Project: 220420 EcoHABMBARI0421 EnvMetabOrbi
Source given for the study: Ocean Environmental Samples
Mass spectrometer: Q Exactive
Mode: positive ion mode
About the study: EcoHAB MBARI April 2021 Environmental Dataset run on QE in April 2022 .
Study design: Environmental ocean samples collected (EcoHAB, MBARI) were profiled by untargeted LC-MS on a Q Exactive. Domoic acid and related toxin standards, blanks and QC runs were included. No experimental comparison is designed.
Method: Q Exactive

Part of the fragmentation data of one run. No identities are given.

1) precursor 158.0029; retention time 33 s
<mzs>78.9973 97.0077 106.9921 125.0027 130.0081 148.0185 158.0030</mzs>
<intensities>22.1 43.0 100.0 90.9 3.7 2.1 3.9</intensities>

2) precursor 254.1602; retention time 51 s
<mzs>85.0285 87.0441 90.9769 97.0286 99.0436 127.0390 149.0600 169.0493 187.0602 191.1071 223.1082 236.0540 236.1276 237.1126</mzs>
<intensities>42.1 77.4 55.2 77.2 41.5 100.0 52.1 61.4 51.9 36.4 47.0 37.3 46.2 47.7</intensities>

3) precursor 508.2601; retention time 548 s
<mzs>86.0966 104.1071 132.1021 178.1077 508.2609</mzs>
<intensities>1.8 44.1 10.4 2.4 100.0</intensities>

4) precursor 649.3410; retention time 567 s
<mzs>79.0547 93.0698 95.0493 105.0702 107.0857 109.0652 119.0857 121.1013 133.1005 135.0803 143.0856 149.0963 184.0737 649.3449</mzs>
<intensities>8.8 12.4 11.9 12.7 10.0 8.6 9.8 8.1 7.9 8.6 8.4 9.6 12.6 100.0</intensities>

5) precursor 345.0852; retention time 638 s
<mzs>81.0701 93.0697 95.0856 107.0856 109.0648 111.0439 119.0856 133.1013 137.0960 143.0855 173.1329 191.1428 313.1797 345.0855</mzs>
<intensities>4.0 4.3 6.0 4.3 3.9 4.7 4.9 4.7 4.1 3.9 3.5 4.1 4.9 100.0</intensities>

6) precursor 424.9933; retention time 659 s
<mzs>89.0602 103.0116 115.9533 133.0864 348.2893 424.9947</mzs>
<intensities>7.3 5.5 6.4 10.2 10.3 100.0</intensities>
